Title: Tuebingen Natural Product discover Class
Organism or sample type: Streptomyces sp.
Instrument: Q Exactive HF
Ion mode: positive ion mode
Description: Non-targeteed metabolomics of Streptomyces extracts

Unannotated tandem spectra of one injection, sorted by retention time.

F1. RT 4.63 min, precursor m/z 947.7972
	pic 91.0546 / 296
	pic 212.2370 / 184
	pic 304.2994 / 999
	pic 305.3035 / 35

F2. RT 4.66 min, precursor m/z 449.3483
	pic 57.0705 / 121
	pic 74.0970 / 941
	pic 209.1285 / 27
	pic 292.2019 / 33
	pic 293.1858 / 42
	pic 302.1859 / 78
	pic 376.2588 / 999
	pic 449.3493 / 24

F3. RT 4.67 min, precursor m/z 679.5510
	pic 58.0658 / 122
	pic 91.0547 / 318
	pic 212.2372 / 187
	pic 304.2995 / 999

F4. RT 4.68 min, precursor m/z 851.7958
	pic 91.0546 / 288
	pic 212.2370 / 189
	pic 304.2993 / 999

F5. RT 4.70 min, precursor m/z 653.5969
	pic 58.0658 / 121
	pic 91.0546 / 329
	pic 212.2370 / 205
	pic 304.2993 / 999

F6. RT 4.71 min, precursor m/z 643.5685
	pic 58.0658 / 108
	pic 91.0546 / 289
	pic 212.2370 / 193
	pic 304.2993 / 999

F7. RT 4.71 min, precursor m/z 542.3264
	pic 55.9350 / 161
	pic 71.9297 / 56
	pic 72.9375 / 76
	pic 90.9482 / 95
	pic 151.9769 / 113
	pic 255.0673 / 49
	pic 256.0758 / 54
	pic 265.0878 / 96
	pic 269.0807 / 54
	pic 273.0772 / 165
	pic 278.0947 / 127
	pic 280.1117 / 999
	pic 281.1194 / 344
	pic 283.0989 / 59
	pic 298.1252 / 350
	pic 299.1298 / 318
	pic 317.1396 / 50
	pic 499.2686 / 70

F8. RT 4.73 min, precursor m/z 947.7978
	pic 91.0546 / 293
	pic 212.2371 / 198
	pic 304.2994 / 999
	pic 305.3027 / 54

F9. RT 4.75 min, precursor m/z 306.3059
	pic 58.0658 / 276
	pic 59.0691 / 96
	pic 91.0546 / 461
	pic 92.0579 / 471
	pic 93.0612 / 93
	pic 212.2369 / 40
	pic 213.2403 / 201
	pic 214.2437 / 191
	pic 306.3059 / 999

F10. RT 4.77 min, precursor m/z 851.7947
	pic 91.0546 / 266
	pic 212.2371 / 176
	pic 304.2994 / 999

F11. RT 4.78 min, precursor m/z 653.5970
	pic 58.0658 / 112
	pic 91.0546 / 317
	pic 212.2370 / 207
	pic 304.2992 / 999

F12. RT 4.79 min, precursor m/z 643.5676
	pic 58.0657 / 93
	pic 91.0546 / 288
	pic 212.2370 / 190
	pic 304.2993 / 999

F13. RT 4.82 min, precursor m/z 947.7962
	pic 91.0546 / 283
	pic 212.2371 / 183
	pic 304.2994 / 999
	pic 305.3028 / 42

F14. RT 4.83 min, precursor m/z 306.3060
	pic 58.0658 / 282
	pic 59.0691 / 98
	pic 91.0546 / 449
	pic 92.0579 / 461
	pic 93.0612 / 103
	pic 212.2371 / 43
	pic 213.2404 / 209
	pic 214.2438 / 193
	pic 306.3059 / 999

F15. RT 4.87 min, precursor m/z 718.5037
	pic 58.0658 / 128
	pic 91.0546 / 321
	pic 212.2371 / 205
	pic 218.7495 / 44
	pic 304.2994 / 999

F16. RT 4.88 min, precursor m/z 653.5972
	pic 58.0658 / 115
	pic 91.0546 / 306
	pic 212.2370 / 188
	pic 304.2993 / 999

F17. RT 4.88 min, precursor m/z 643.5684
	pic 58.0658 / 99
	pic 91.0546 / 266
	pic 212.2370 / 181
	pic 304.2993 / 999

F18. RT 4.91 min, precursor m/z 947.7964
	pic 91.0546 / 267
	pic 212.2370 / 180
	pic 304.2993 / 999
	pic 305.3026 / 43

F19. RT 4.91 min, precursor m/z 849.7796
	pic 91.0546 / 266
	pic 212.2370 / 180
	pic 304.2993 / 999

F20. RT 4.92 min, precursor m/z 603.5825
	pic 58.0658 / 98
	pic 91.0546 / 249
	pic 212.2371 / 155
	pic 304.2993 / 999

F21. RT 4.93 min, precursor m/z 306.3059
	pic 58.0658 / 287
	pic 59.0691 / 97
	pic 91.0546 / 451
	pic 92.0579 / 470
	pic 93.0612 / 88
	pic 212.2370 / 40
	pic 213.2404 / 198
	pic 214.2437 / 194
	pic 306.3059 / 999

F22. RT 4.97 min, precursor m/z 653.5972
	pic 58.0658 / 118
	pic 91.0546 / 314
	pic 212.2371 / 194
	pic 304.2993 / 999

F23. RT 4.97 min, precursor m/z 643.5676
	pic 58.0658 / 99
	pic 91.0546 / 261
	pic 212.2371 / 187
	pic 304.2995 / 999

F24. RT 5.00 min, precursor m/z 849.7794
	pic 91.0546 / 260
	pic 212.2370 / 160
	pic 304.2994 / 999

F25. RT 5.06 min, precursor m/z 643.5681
	pic 58.0658 / 107
	pic 91.0546 / 291
	pic 212.2371 / 177
	pic 304.2994 / 999
	pic 385.1780 / 182

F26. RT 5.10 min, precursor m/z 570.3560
	pic 55.9350 / 123
	pic 72.9377 / 76
	pic 90.9483 / 79
	pic 129.9710 / 42
	pic 151.9768 / 78
	pic 265.0884 / 100
	pic 269.0827 / 60
	pic 273.0782 / 101
	pic 279.1042 / 84
	pic 283.0985 / 100
	pic 287.0938 / 51
	pic 292.1116 / 142
	pic 293.1200 / 45
	pic 294.1275 / 999
	pic 295.1353 / 339
	pic 297.1136 / 67
	pic 312.1425 / 196
	pic 313.1458 / 218

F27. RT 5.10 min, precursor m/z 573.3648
	pic 131.0003 / 138
	pic 174.9898 / 462
	pic 177.0050 / 137
	pic 185.0104 / 402
	pic 189.0055 / 999
	pic 195.0677 / 145
	pic 199.0263 / 379
	pic 203.0210 / 764
	pic 213.0413 / 238
	pic 217.0363 / 219
	pic 229.0731 / 223
	pic 285.0991 / 192
	pic 295.1202 / 203
	pic 297.1350 / 581
	pic 313.1303 / 456
	pic 315.1453 / 300
	pic 315.1897 / 302
	pic 331.1409 / 307

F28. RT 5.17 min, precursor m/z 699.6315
	pic 58.0657 / 123
	pic 91.0546 / 307
	pic 240.2680 / 179
	pic 332.3305 / 999

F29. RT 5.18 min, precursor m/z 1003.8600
	pic 91.0546 / 310
	pic 240.2681 / 204
	pic 332.3304 / 999
	pic 333.3337 / 57

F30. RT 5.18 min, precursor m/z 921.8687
	pic 91.0546 / 267
	pic 240.2682 / 172
	pic 332.3305 / 999
	pic 333.3333 / 52

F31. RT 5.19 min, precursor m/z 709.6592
	pic 58.0657 / 144
	pic 91.0546 / 333
	pic 240.2681 / 198
	pic 332.3304 / 999

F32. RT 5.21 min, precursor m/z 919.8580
	pic 91.0546 / 278
	pic 240.2681 / 194
	pic 332.3304 / 999

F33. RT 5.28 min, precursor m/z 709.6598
	pic 58.0658 / 142
	pic 91.0546 / 346
	pic 240.2683 / 206
	pic 332.3306 / 999

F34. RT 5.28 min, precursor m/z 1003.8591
	pic 91.0546 / 312
	pic 240.2682 / 200
	pic 332.3305 / 999
	pic 333.3339 / 45

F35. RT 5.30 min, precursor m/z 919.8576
	pic 91.0546 / 279
	pic 240.2682 / 185
	pic 332.3305 / 999

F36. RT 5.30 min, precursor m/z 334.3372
	pic 58.0658 / 334
	pic 59.0691 / 105
	pic 91.0546 / 502
	pic 92.0579 / 446
	pic 93.0612 / 82
	pic 240.2683 / 36
	pic 241.2715 / 191
	pic 242.2748 / 212
	pic 334.3371 / 999

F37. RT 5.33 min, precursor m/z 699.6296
	pic 58.0657 / 123
	pic 91.0546 / 286
	pic 240.2684 / 190
	pic 332.3306 / 999

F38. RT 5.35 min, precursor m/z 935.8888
	pic 91.0546 / 270
	pic 240.2682 / 172
	pic 332.3305 / 999

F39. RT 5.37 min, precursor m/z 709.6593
	pic 58.0658 / 143
	pic 91.0546 / 348
	pic 240.2682 / 207
	pic 332.3305 / 999

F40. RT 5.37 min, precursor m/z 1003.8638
	pic 91.0546 / 316
	pic 240.2683 / 212
	pic 332.3306 / 999
	pic 333.3342 / 40

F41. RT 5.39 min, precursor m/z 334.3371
	pic 58.0657 / 289
	pic 59.0691 / 90
	pic 91.0546 / 456
	pic 92.0579 / 407
	pic 93.0612 / 76
	pic 240.2682 / 33
	pic 241.2715 / 178
	pic 242.2748 / 200
	pic 334.3371 / 999

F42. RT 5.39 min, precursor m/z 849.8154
	pic 91.0546 / 302
	pic 240.2683 / 189
	pic 332.3306 / 999

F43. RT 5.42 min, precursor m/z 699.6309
	pic 58.0658 / 118
	pic 91.0546 / 285
	pic 240.2684 / 180
	pic 332.3307 / 999

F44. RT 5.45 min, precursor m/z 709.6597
	pic 58.0658 / 134
	pic 91.0546 / 319
	pic 240.2682 / 195
	pic 332.3306 / 999

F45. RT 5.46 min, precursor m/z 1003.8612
	pic 91.0546 / 298
	pic 240.2683 / 200
	pic 332.3306 / 999
	pic 333.3346 / 27

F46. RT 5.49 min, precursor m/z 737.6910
	pic 58.0658 / 250
	pic 91.0546 / 650
	pic 240.2682 / 203
	pic 268.2994 / 196
	pic 332.3307 / 999
	pic 360.3620 / 985

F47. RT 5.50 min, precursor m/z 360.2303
	pic 58.0658 / 455
	pic 91.0546 / 999
	pic 268.2995 / 450

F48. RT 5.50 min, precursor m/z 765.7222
	pic 58.0658 / 143
	pic 91.0546 / 324
	pic 268.2994 / 200
	pic 360.3617 / 999

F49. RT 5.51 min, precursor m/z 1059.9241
	pic 91.0546 / 323
	pic 268.2995 / 212
	pic 360.3619 / 999

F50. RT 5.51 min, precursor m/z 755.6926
	pic 58.0658 / 130
	pic 91.0546 / 315
	pic 268.2996 / 201
	pic 360.3620 / 999

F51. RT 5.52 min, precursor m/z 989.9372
	pic 91.0546 / 274
	pic 268.2995 / 198
	pic 360.3620 / 999

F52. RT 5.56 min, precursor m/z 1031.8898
	pic 91.0546 / 545
	pic 224.7517 / 55
	pic 240.2688 / 178
	pic 268.2992 / 165
	pic 293.7803 / 26
	pic 320.0685 / 28
	pic 326.3560 / 29
	pic 332.3307 / 881
	pic 332.3659 / 30
	pic 360.3099 / 34
	pic 360.3618 / 999

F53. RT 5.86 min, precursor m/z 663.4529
	pic 55.0280 / 38
	pic 57.0705 / 230
	pic 147.1168 / 27
	pic 251.0462 / 38
	pic 327.0775 / 362
	pic 383.1400 / 494
	pic 439.2027 / 615
	pic 495.2651 / 999
	pic 551.3276 / 375
	pic 607.3896 / 88

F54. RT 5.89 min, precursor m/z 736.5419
	pic 57.0705 / 135
	pic 74.0969 / 999
	pic 383.1412 / 40
	pic 439.2011 / 57
	pic 495.2641 / 100
	pic 551.3278 / 46
	pic 607.3932 / 41

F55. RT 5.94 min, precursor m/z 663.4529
	pic 55.0281 / 40
	pic 57.0705 / 260
	pic 147.1168 / 26
	pic 251.0464 / 34
	pic 327.0775 / 417
	pic 383.1400 / 524
	pic 439.2026 / 652
	pic 495.2650 / 999
	pic 551.3277 / 380
	pic 607.3901 / 82

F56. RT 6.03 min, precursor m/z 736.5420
	pic 57.0705 / 140
	pic 74.0970 / 999
	pic 383.1404 / 44
	pic 439.2026 / 65
	pic 495.2655 / 106
	pic 551.3270 / 56
	pic 607.3899 / 37

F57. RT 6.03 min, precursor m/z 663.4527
	pic 55.0281 / 41
	pic 57.0705 / 252
	pic 251.0465 / 35
	pic 327.0773 / 401
	pic 383.1399 / 497
	pic 439.2024 / 651
	pic 495.2648 / 999
	pic 551.3273 / 361
	pic 607.3901 / 84

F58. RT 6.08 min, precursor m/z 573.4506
	pic 57.0705 / 72
	pic 74.0969 / 999
	pic 405.4196 / 35

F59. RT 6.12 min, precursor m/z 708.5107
	pic 55.0280 / 38
	pic 57.0705 / 162
	pic 251.0451 / 20
	pic 327.0774 / 206
	pic 383.1402 / 397
	pic 439.2029 / 618
	pic 495.2654 / 999
	pic 551.3282 / 582
	pic 607.3904 / 305
	pic 663.4524 / 74

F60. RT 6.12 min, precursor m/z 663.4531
	pic 55.0281 / 41
	pic 57.0705 / 271
	pic 147.1166 / 26
	pic 251.0465 / 40
	pic 327.0775 / 429
	pic 383.1400 / 557
	pic 439.2026 / 682
	pic 495.2651 / 999
	pic 551.3278 / 339
	pic 607.3904 / 76

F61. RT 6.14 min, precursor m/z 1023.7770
	pic 71.0859 / 32
	pic 89.0599 / 46
	pic 101.0600 / 25
	pic 137.0812 / 67
	pic 220.9162 / 32
	pic 251.0465 / 27
	pic 327.0775 / 225
	pic 383.1402 / 466
	pic 439.2026 / 594
	pic 495.2654 / 999
	pic 551.3277 / 589
	pic 607.3905 / 345
	pic 663.4506 / 76

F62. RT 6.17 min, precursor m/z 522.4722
	pic 57.0705 / 125
	pic 71.0860 / 26
	pic 74.0969 / 999
	pic 369.2971 / 191

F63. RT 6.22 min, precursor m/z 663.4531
	pic 55.0281 / 40
	pic 57.0705 / 265
	pic 147.1167 / 22
	pic 251.0466 / 34
	pic 327.0775 / 424
	pic 383.1400 / 528
	pic 439.2025 / 659
	pic 495.2650 / 999
	pic 551.3276 / 375
	pic 607.3905 / 84

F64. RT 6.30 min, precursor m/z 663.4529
	pic 55.0277 / 33
	pic 57.0705 / 247
	pic 74.0969 / 52
	pic 147.1167 / 23
	pic 251.0461 / 32
	pic 327.0774 / 399
	pic 383.1399 / 506
	pic 439.2025 / 637
	pic 495.2650 / 999
	pic 551.3274 / 396
	pic 607.3896 / 85

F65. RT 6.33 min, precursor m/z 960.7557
	pic 74.0971 / 27
	pic 224.8075 / 30
	pic 327.0775 / 187
	pic 383.1402 / 390
	pic 439.2023 / 583
	pic 495.1812 / 30
	pic 495.2651 / 999
	pic 551.3276 / 602
	pic 551.4250 / 22
	pic 607.3911 / 341
	pic 663.4537 / 71

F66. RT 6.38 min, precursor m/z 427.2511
	pic 81.0703 / 82
	pic 197.0112 / 213
	pic 198.9905 / 206
	pic 213.0063 / 324
	pic 214.9855 / 610
	pic 229.0010 / 999
	pic 230.9804 / 118
	pic 232.9962 / 269
	pic 247.0120 / 284
	pic 248.9894 / 87
	pic 265.0741 / 196
	pic 279.0906 / 102
	pic 281.0686 / 209
	pic 295.0849 / 70
	pic 297.0640 / 171
	pic 324.3250 / 157
	pic 347.1519 / 50
	pic 427.2505 / 441

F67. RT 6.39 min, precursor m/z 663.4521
	pic 55.0282 / 39
	pic 57.0705 / 274
	pic 74.0970 / 130
	pic 147.1163 / 27
	pic 251.0486 / 33
	pic 303.3263 / 21
	pic 307.1091 / 26
	pic 327.0356 / 21
	pic 327.0775 / 397
	pic 383.1401 / 525
	pic 439.2029 / 642
	pic 495.1818 / 32
	pic 495.2653 / 999
	pic 551.3282 / 421
	pic 607.3926 / 109
	pic 663.4554 / 42

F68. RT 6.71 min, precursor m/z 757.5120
	pic 124.9997 / 150
	pic 125.0709 / 103
	pic 151.0864 / 742
	pic 219.1703 / 35
	pic 249.0631 / 999
	pic 677.4793 / 42

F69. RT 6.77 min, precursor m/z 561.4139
	pic 57.0706 / 66
	pic 74.0969 / 999
	pic 256.1119 / 61
	pic 301.2272 / 82
	pic 303.3386 / 108
	pic 319.2367 / 186
	pic 363.3096 / 132
	pic 379.3969 / 55

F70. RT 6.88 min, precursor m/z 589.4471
	pic 57.0705 / 86
	pic 74.0969 / 999
	pic 104.8869 / 32
	pic 106.0642 / 29
	pic 219.1120 / 160
	pic 303.3246 / 40
	pic 353.4328 / 33
	pic 361.1163 / 30
	pic 414.2326 / 34

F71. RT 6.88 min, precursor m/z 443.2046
	pic 51.9004 / 34
	pic 89.0599 / 41
	pic 126.9027 / 33
	pic 142.9377 / 228
	pic 303.3146 / 59
	pic 363.2461 / 72
	pic 443.2051 / 999

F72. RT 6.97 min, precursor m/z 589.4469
	pic 57.0706 / 55
	pic 64.0043 / 41
	pic 67.0549 / 36
	pic 74.0970 / 999
	pic 95.0861 / 44
	pic 97.9773 / 39
	pic 121.1019 / 45
	pic 201.1638 / 43
	pic 213.1846 / 101
	pic 224.8597 / 77
	pic 504.5325 / 103
	pic 565.3570 / 42
	pic 571.5675 / 119

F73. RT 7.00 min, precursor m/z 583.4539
	pic 63.9387 / 33
	pic 74.0969 / 43
	pic 90.8662 / 37
	pic 109.0842 / 35
	pic 116.8676 / 34
	pic 303.3176 / 77
	pic 430.3199 / 81
	pic 525.4467 / 150
	pic 583.4532 / 999

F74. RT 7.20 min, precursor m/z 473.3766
	pic 57.0706 / 82
	pic 74.0969 / 999
	pic 222.1913 / 26
